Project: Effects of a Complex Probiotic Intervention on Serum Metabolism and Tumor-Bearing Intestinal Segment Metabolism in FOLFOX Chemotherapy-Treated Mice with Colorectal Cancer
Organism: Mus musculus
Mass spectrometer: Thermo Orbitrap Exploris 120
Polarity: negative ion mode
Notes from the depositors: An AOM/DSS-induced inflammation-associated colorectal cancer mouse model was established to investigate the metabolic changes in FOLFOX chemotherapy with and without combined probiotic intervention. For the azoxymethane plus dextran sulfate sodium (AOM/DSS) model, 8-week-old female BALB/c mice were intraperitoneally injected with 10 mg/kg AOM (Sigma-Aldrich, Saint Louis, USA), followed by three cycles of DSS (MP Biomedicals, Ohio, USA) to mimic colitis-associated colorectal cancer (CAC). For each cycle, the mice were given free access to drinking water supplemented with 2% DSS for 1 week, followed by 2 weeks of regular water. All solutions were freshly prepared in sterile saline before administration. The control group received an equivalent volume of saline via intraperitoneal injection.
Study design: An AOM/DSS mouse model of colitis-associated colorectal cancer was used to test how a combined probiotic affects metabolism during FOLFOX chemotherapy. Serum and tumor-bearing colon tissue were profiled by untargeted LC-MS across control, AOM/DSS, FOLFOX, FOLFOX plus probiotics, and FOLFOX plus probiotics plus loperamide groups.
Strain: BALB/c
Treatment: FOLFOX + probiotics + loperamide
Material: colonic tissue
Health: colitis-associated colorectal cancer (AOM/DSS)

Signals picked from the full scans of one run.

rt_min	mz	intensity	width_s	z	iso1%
0.78	170.035	1.2e5	29	-	-
0.78	971.595	1.2e5	5	-	-
0.78	872.597	1.1e5	3	-	-
0.79	139.982	9.7e5	9	-	-
0.79	162.040	4.8e5	16	-	-
0.79	169.011	3.4e5	11	-	-
0.79	304.028	1.6e5	11	-	-
0.79	138.985	1.4e5	6	-	-
0.79	1011.578	1.2e5	9	-	-
0.81	118.014	1.1e6	17	-	-
0.81	80.965	4.5e5	11	-	-
0.81	100.012	3.5e5	24	-	-
0.81	513.200	2.6e5	9	-	-
0.81	287.007	2.1e5	9	-	-
0.81	306.082	1.7e5	16	-	-
0.81	139.990	1.6e5	7	-	-
0.81	154.014	1.4e5	10	-	-
0.81	909.555	1.3e5	6	-	-
0.81	172.998	1.2e5	8	-	-
0.82	383.045	1.0e6	15	-	-
0.82	330.012	8.0e5	9	-	-
0.82	122.979	7.0e5	3	-	-
0.82	674.314	5.8e5	10	-	-
0.82	701.312	3.8e5	10	1	32
0.82	128.035	3.6e5	22	-	-
0.82	391.283	3.6e5	5	-	-
0.82	112.003	3.4e5	29	-	-
0.82	122.982	3.0e5	3	-	-
0.82	346.040	2.7e5	13	-	-
0.82	254.067	1.9e5	11	-	-
0.82	339.038	1.8e5	15	-	-
0.82	703.327	1.8e5	9	-	-
0.82	668.302	1.7e5	14	-	-
0.82	253.047	1.6e5	17	-	-
0.82	1013.591	1.5e5	9	-	-
0.82	337.055	1.1e5	7	-	-
0.83	138.989	4.7e5	9	-	-
0.83	148.040	4.1e5	25	-	-
0.83	312.986	3.3e5	10	-	-
0.83	321.081	2.5e5	9	-	-
0.83	375.183	2.1e5	3	-	-
0.83	171.986	1.5e5	15	-	-
0.83	275.040	1.5e5	11	-	-
0.83	443.096	1.5e5	8	-	-
0.83	190.026	1.2e5	7	-	-
0.83	262.019	1.2e5	5	-	-
0.83	114.935	1.1e5	18	-	-
0.83	125.950	1.1e5	23	-	-
0.84	88.048	8.9e5	2	-	-
0.84	428.085	8.3e5	13	1	17
0.84	327.997	2.7e5	7	-	-
0.84	671.301	2.3e5	14	-	-
0.84	280.029	2.0e5	15	-	-
0.84	677.303	1.9e5	10	-	-
0.84	190.050	1.7e5	23	-	-
0.84	94.029	1.6e5	20	-	-
0.84	425.085	1.4e5	9	-	-
0.84	307.066	1.3e5	16	-	-
0.84	271.040	1.2e5	13	-	-
0.85	381.029	9.1e5	13	1	15
0.85	227.091	3.4e5	3	-	-
0.85	143.071	3.2e5	3	-	-
0.85	303.071	1.5e5	11	-	-
0.85	136.991	1.3e5	17	-	-
0.85	207.024	1.2e5	18	-	-
0.85	72.017	1.2e5	17	-	-
0.85	298.962	1.1e5	4	-	-
0.86	183.015	1.1e6	17	-	-
0.86	145.014	9.6e5	22	-	-
0.86	154.025	7.5e5	5	-	-
0.86	389.057	7.4e5	4	-	-
0.86	83.013	6.9e5	22	-	-
0.86	198.028	6.0e5	4	-	-
0.86	393.028	4.4e5	5	-	-
0.86	502.141	3.8e5	4	-	-
0.86	417.051	3.7e5	3	-	-
0.86	312.002	3.2e5	11	-	-
0.86	297.982	3.1e5	3	-	-
0.86	145.086	3.0e5	7	-	-
0.86	297.073	3.0e5	17	-	-
0.86	174.055	2.9e5	3	-	-
0.86	358.006	2.8e5	3	-	-
0.86	433.024	2.5e5	3	-	-
0.86	379.014	2.4e5	15	-	-
0.86	699.296	2.3e5	13	-	-
0.86	410.055	2.3e5	4	-	-
0.86	355.065	2.3e5	15	-	-
0.86	373.980	2.2e5	3	-	-
0.86	72.009	2.1e5	28	-	-
0.86	113.991	2.0e5	18	-	-
0.86	121.999	1.7e5	3	-	-
0.86	156.066	1.6e5	25	-	-
0.86	426.028	1.6e5	3	-	-
0.86	956.606	1.6e5	3	-	-
0.86	337.039	1.6e5	3	-	-
0.86	333.984	1.5e5	13	-	-
0.86	384.048	1.5e5	12	-	-
0.86	307.029	1.5e5	3	-	-
0.86	333.010	1.4e5	4	-	-
0.87	497.287	8.5e5	17	-	-
